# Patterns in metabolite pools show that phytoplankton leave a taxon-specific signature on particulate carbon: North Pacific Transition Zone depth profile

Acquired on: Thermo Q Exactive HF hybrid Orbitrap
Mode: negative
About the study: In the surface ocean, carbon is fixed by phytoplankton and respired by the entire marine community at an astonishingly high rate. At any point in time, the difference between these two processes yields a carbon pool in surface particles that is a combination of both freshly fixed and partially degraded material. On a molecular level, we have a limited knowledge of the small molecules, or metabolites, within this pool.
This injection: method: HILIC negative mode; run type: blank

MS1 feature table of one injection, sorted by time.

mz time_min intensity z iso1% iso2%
252.893 20.69 1.3e5 - - -
129.091 20.70 1.4e5 - - -
60.957 20.75 3.9e5 - - -
118.941 20.75 1.2e5 - - -
213.073 20.76 1.2e5 - - -
61.037 20.78 1.6e5 - - -
78.918 20.78 1.3e5 - - -
189.078 20.80 1.8e5 - - -
74.024 20.80 1.7e5 - - -
65.013 20.83 3.7e5 - - -
111.019 20.83 1.9e5 - - -
122.035 20.84 4.3e5 - - -
110.035 20.84 3.0e5 - - -
99.019 20.84 1.6e5 - - -
93.008 20.84 1.6e5 - - -
322.863 20.84 1.5e5 - - -
61.008 20.86 1.9e5 - - -
294.904 20.87 1.3e5 - - -
60.957 20.90 3.4e5 - - -
101.035 20.90 1.6e5 - - -
305.875 20.94 1.2e5 - - -
61.027 20.95 4.1e5 - - -
249.977 20.97 1.5e5 - - -
212.835 20.98 1.1e5 - - -
61.037 21.00 2.0e5 - - -
61.009 21.00 1.6e5 - - -
255.901 21.00 1.4e5 - - -
78.918 21.01 1.1e5 - - -
60.974 21.03 1.6e5 - - -
214.833 21.03 9.8e4 - - -
227.539 21.05 2.5e5 - - -
196.866 21.06 1.7e5 - - -
322.863 21.06 1.3e5 - - -
65.013 21.09 2.3e5 - - -
108.019 21.09 1.6e5 - - -
388.835 21.09 1.4e5 - - -
122.967 21.12 1.8e5 - - -
213.073 21.12 9.8e4 - - -
232.896 21.14 1.3e5 - - -
61.036 21.15 3.6e5 - - -
